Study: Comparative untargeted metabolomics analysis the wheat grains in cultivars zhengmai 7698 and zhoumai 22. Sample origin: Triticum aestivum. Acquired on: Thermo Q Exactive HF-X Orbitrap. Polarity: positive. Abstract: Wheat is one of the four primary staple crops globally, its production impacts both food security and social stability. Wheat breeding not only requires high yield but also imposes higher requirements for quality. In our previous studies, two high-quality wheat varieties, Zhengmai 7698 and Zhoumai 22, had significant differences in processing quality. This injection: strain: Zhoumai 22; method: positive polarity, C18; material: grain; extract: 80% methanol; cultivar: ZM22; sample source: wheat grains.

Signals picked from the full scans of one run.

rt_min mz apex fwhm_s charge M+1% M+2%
5.55 587.174 2.2e7 5 1 30 -
5.55 185.081 2.0e7 5 - - -
5.55 241.144 1.8e7 5 1 16 -
5.55 443.168 8.2e6 5 - - -
5.55 457.148 7.4e6 6 - - -
5.55 254.137 6.0e6 4 - - -
5.55 641.329 5.8e6 7 - - -
5.55 579.170 5.6e6 4 - - -
5.55 379.101 5.2e6 5 - - -
5.55 575.354 4.5e6 18 - - -
5.55 215.126 4.2e6 6 - - -
5.55 827.274 4.0e6 6 - - -
5.55 299.129 3.8e6 4 - - -
5.56 210.110 2.4e7 5 1 10 -
5.56 493.189 1.9e7 6 1 22 -
5.56 453.294 1.8e7 17 1 24 -
5.56 357.116 7.2e6 5 - - -
5.56 433.280 7.0e6 5 - - -
5.56 389.179 6.1e6 5 - - -
5.57 226.142 2.5e7 4 1 12 -
5.57 195.066 1.7e7 5 - - -
5.57 270.095 1.5e7 5 - - -
5.57 194.115 1.4e7 4 - - -
5.57 485.159 1.1e7 4 1 30 -
5.57 445.291 9.2e6 10 1 23 -
5.57 411.090 8.3e6 5 - - -
5.57 467.274 7.9e6 28 1 30 -
5.57 135.044 6.7e6 6 - - -
5.57 248.113 6.3e6 5 - - -
5.57 430.171 5.5e6 4 - - -
5.57 427.158 5.0e6 5 - - -
5.57 739.221 5.0e6 5 - - -
5.57 479.193 4.9e6 5 - - -
5.57 121.029 4.3e6 5 - - -
5.57 431.264 3.9e6 8 - - -
5.57 172.133 3.8e6 4 - - -
5.58 429.296 1.8e7 25 1 27 -
5.58 415.317 1.6e7 9 1 22 -
5.58 437.299 1.5e7 9 - - -
5.58 237.110 1.4e7 5 - - -
5.58 573.339 7.8e6 9 - - -
5.58 411.105 5.8e6 4 - - -
5.58 256.079 5.8e6 7 - - -
5.59 277.105 2.9e7 5 1 13 -
5.59 417.333 1.7e7 11 1 24 -
5.59 356.116 1.3e7 4 - - -
5.59 259.094 4.8e6 5 - - -
5.59 304.079 4.3e6 4 - - -
5.59 279.121 4.1e6 27 - - -
5.59 983.280 1.5e7 6 1 52 23
5.59 175.039 1.4e7 12 - - -
5.59 429.248 7.3e6 19 - - -
5.59 119.049 6.5e6 13 - - -
5.59 595.321 5.9e6 8 1 38 -
5.59 795.248 5.6e6 6 1 39 -
5.59 217.084 5.3e6 4 - - -
5.59 161.060 4.3e6 22 - - -
5.60 811.279 1.8e7 5 1 42 13
5.60 209.081 1.8e7 14 1 13 -
5.60 557.344 1.7e7 6 1 29 -
5.60 189.128 1.2e7 5 - - -
5.60 615.169 1.1e7 6 1 32 -
5.60 195.102 1.0e7 4 - - -
5.60 225.149 8.7e6 11 - - -
5.60 427.137 8.6e6 6 1 24 -
5.60 577.320 8.3e6 10 1 31 -
5.60 737.230 6.4e6 9 1 37 -
5.60 765.237 5.8e6 5 1 42 -
5.60 441.116 5.2e6 7 - - -
5.60 455.170 4.9e6 5 - - -
5.60 191.071 4.0e6 30 - - -
5.61 207.138 1.9e7 5 1 14 -
5.61 659.339 1.3e7 6 1 36 -
5.61 579.325 1.1e7 6 1 31 -
5.61 167.071 1.0e7 20 - - -
5.61 239.089 7.6e6 5 - - -
5.61 681.216 4.8e6 5 - - -
5.61 383.148 4.5e6 12 - - -
5.61 325.199 4.4e6 8 - - -
5.61 135.081 4.2e6 28 - - -
5.62 643.344 2.6e7 6 1 32 -
5.62 621.195 9.1e6 6 1 39 -
5.62 204.063 7.7e6 4 - - -
5.62 223.094 6.0e6 25 - - -
5.62 665.207 5.5e6 4 - - -
5.62 455.132 5.2e6 4 - - -
5.62 651.205 4.7e6 5 - - -
5.62 601.190 4.5e6 6 - - -
5.62 687.190 4.3e6 5 - - -
5.62 241.068 4.0e6 4 - - -
5.62 575.176 3.9e6 9 - - -
5.62 211.144 3.8e6 4 - - -
5.63 425.121 1.5e7 5 1 21 -
5.63 361.147 1.2e7 5 - - -
5.63 301.107 1.1e7 7 - - -
5.63 273.131 6.3e6 5 - - -
5.63 137.060 6.0e6 39 - - -
5.63 385.128 5.4e6 19 - - -
5.63 633.216 4.6e6 5 - - -
5.63 136.076 4.3e6 4 - - -
